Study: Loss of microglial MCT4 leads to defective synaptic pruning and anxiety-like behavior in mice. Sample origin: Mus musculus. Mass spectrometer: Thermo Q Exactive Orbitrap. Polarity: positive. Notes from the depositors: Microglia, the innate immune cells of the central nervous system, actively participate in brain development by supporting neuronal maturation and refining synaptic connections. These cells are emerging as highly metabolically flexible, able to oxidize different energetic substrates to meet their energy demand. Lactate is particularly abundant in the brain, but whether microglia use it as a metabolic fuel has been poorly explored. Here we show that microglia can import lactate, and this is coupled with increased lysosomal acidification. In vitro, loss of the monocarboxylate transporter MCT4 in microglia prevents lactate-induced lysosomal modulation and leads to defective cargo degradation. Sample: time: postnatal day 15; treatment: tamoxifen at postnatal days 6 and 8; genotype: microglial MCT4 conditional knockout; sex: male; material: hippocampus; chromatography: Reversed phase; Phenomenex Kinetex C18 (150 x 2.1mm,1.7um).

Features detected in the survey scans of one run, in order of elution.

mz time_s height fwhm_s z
211.132 268 3.6e4 12 -
391.284 268 3.2e4 4 -
145.990 268 2.8e4 3 -
130.050 268 4.7e4 39 -
417.847 268 4.1e4 3 -
170.961 268 3.3e4 2 -
98.060 268 3.0e4 4 -
100.030 268 2.9e4 3 -
90.009 269 2.1e5 7 -
119.957 269 3.5e4 4 -
144.024 269 3.4e4 3 -
188.979 269 3.1e4 6 -
110.017 269 1.1e5 6 -
113.970 269 3.9e4 2 -
199.076 269 3.1e4 2 -
86.007 270 3.0e4 3 -
82.019 270 3.8e4 15 -
74.975 270 2.6e4 2 -
115.029 271 4.5e4 6 -
141.964 271 4.4e4 3 -
131.980 271 4.1e4 5 -
225.996 271 3.3e4 4 -
112.510 271 3.2e4 4 -
212.001 271 3.2e4 9 -
206.938 271 2.9e4 6 -
142.967 271 2.8e4 3 -
141.953 271 5.5e4 13 -
138.055 271 3.4e4 3 -
85.029 271 2.8e4 3 -
104.107 272 7.6e4 4 -
156.995 272 3.4e4 3 -
132.066 272 3.1e4 9 -
129.066 272 2.8e4 4 -
109.065 272 2.8e4 3 -
193.122 272 2.7e4 3 -
160.966 272 2.7e4 4 -
126.028 272 2.6e4 2 -
90.020 272 3.5e4 5 -
168.963 272 2.5e4 3 -
106.963 273 4.2e4 21 -
191.935 273 3.4e4 15 -
77.001 273 3.1e4 3 -
129.959 273 2.1e4 1 -
136.076 273 2.7e4 4 -
123.044 273 2.3e4 2 -
157.123 273 3.5e4 30 -
100.529 273 3.4e4 5 -
222.504 273 2.9e4 7 -
190.988 274 3.5e4 14 -
182.996 274 3.8e4 16 -
100.030 274 3.8e4 8 -
151.076 274 3.7e4 4 -
213.185 274 2.8e4 4 -
182.977 275 8.0e4 8 -
115.029 275 5.8e4 4 -
200.991 275 3.9e4 9 -
120.967 275 3.7e4 2 -
225.996 275 3.7e4 6 -
183.138 275 3.2e4 11 -
142.991 275 3.2e4 10 -
97.040 275 3.1e4 8 -
126.028 275 3.1e4 4 -
145.955 275 2.9e4 4 -
118.984 275 3.4e4 3 -
133.975 276 1.1e5 12 -
163.940 276 3.6e4 22 -
158.081 276 2.3e4 3 -
154.984 276 8.6e4 6 -
141.953 276 5.7e4 8 -
116.966 276 3.9e4 17 -
173.079 276 3.9e4 2 -
112.510 276 2.9e4 2 -
78.501 276 2.9e4 3 -
182.978 276 9.0e4 10 -
141.965 276 4.4e4 6 -
145.990 276 3.5e4 27 -
227.128 276 3.4e4 20 -
100.112 276 2.7e4 4 -
113.096 276 2.5e4 3 -
187.960 277 3.0e4 6 -
89.002 277 2.6e4 3 -
86.007 277 3.9e4 7 -
121.101 277 3.7e4 25 -
110.009 277 3.0e4 10 -
141.953 277 4.7e4 2 -
87.055 277 2.9e4 7 -
199.169 277 2.6e4 4 -
154.985 278 9.7e4 3 -
197.154 278 2.7e4 3 -
97.008 278 2.5e4 4 -
109.065 278 3.4e4 25 -
171.138 278 3.0e4 4 -
80.016 278 3.3e4 7 -
137.000 278 2.7e4 3 -
225.132 278 2.7e4 4 -
193.122 278 2.5e4 3 -
90.009 279 1.3e5 2 -
131.082 279 4.1e4 28 -
112.520 279 3.6e4 3 -
104.107 279 6.4e4 4 -
